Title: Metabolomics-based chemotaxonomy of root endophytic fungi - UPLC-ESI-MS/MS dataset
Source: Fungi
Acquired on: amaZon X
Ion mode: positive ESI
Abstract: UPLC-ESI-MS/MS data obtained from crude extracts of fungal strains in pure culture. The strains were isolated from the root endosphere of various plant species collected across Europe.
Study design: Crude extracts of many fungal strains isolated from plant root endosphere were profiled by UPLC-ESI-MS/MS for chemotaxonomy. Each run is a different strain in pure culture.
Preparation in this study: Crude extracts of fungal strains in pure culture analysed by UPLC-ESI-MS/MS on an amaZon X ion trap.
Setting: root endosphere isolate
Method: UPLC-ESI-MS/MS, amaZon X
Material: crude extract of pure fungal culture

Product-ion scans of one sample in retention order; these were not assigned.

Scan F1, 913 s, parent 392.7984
- [265.089, 999]
- [266.129, 829]
- [173.068, 599]
- [267.144, 475]
- [148.965, 262]
- [134.105, 185]
- [225.047, 179]
- [237.142, 172]
- [171.066, 161]
- [307.251, 139]
- [321.202, 132]
- [211.040, 127]
- [279.125, 120]
- [209.082, 109]

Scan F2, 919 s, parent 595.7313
- [313.153, 999]
- [255.129, 293]
- [271.100, 196]
- [314.189, 141]
- [213.085, 36]
- [256.105, 36]

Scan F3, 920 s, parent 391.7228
- [265.127, 999]
- [266.096, 683]
- [267.109, 514]
- [148.982, 335]
- [279.053, 214]
- [173.053, 212]
- [321.154, 171]
- [307.221, 151]
- [375.270, 138]
- [225.075, 130]
- [167.014, 125]
- [251.079, 125]
- [213.127, 125]
- [335.209, 124]

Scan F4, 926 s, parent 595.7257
- [313.143, 999]
- [255.091, 261]
- [271.068, 123]
- [314.180, 85]
- [256.133, 48]
- [315.134, 37]

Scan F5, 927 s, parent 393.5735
- [173.086, 999]
- [134.121, 480]
- [213.091, 216]
- [323.225, 190]
- [322.222, 149]
- [171.090, 145]
- [174.086, 128]
- [267.146, 117]
- [199.049, 74]
- [251.122, 53]
- [195.069, 52]
- [249.136, 51]
- [155.118, 49]
- [135.133, 48]

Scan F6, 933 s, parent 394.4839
- [134.075, 999]
- [268.151, 939]
- [269.155, 512]
- [323.233, 441]
- [322.192, 278]
- [267.188, 234]
- [225.062, 95]
- [335.249, 93]
- [324.181, 91]
- [172.969, 78]
- [211.163, 75]
- [135.027, 70]
- [241.144, 69]
- [282.186, 66]

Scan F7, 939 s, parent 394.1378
- [268.157, 999]
- [269.098, 457]
- [267.085, 242]
- [211.101, 154]
- [335.262, 113]
- [199.068, 80]
- [309.190, 76]
- [134.034, 76]
- [251.099, 64]
- [323.164, 63]
- [375.354, 62]
- [291.166, 46]
- [322.133, 45]
- [336.127, 44]

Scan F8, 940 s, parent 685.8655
- [428.287, 999]
- [429.228, 510]
- [410.303, 450]
- [627.309, 295]
- [640.240, 257]
- [657.428, 252]
- [428.866, 220]
- [629.210, 185]
- [243.021, 165]
- [300.366, 164]
- [544.433, 162]
- [529.272, 123]
- [244.178, 74]
- [459.208, 63]

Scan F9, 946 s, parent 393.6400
- [268.132, 999]
- [269.111, 369]
- [267.174, 233]
- [134.111, 181]
- [335.225, 162]
- [199.124, 86]
- [211.143, 81]
- [251.139, 74]
- [322.212, 67]
- [323.194, 67]
- [241.058, 46]
- [227.078, 46]
- [270.112, 43]
- [225.135, 43]

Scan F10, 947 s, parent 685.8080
- [611.362, 999]
- [641.395, 969]
- [429.146, 891]
- [428.379, 888]
- [675.897, 828]
- [654.243, 720]
- [489.272, 607]
- [640.294, 607]
- [668.553, 603]
- [371.231, 603]
- [535.928, 597]
- [347.709, 537]
- [614.241, 496]
- [515.358, 393]

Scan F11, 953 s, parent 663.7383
- [607.283, 999]
- [551.275, 835]
- [552.302, 362]
- [608.316, 313]
- [495.271, 220]
- [496.238, 143]
- [553.271, 65]
- [549.313, 60]
- [336.101, 42]
- [550.342, 40]
- [497.205, 38]

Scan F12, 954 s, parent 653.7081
- [371.170, 999]
- [313.176, 350]
- [329.182, 202]
- [372.200, 179]
- [271.088, 85]
- [317.171, 79]
- [314.170, 45]
- [635.397, 39]
- [373.269, 32]
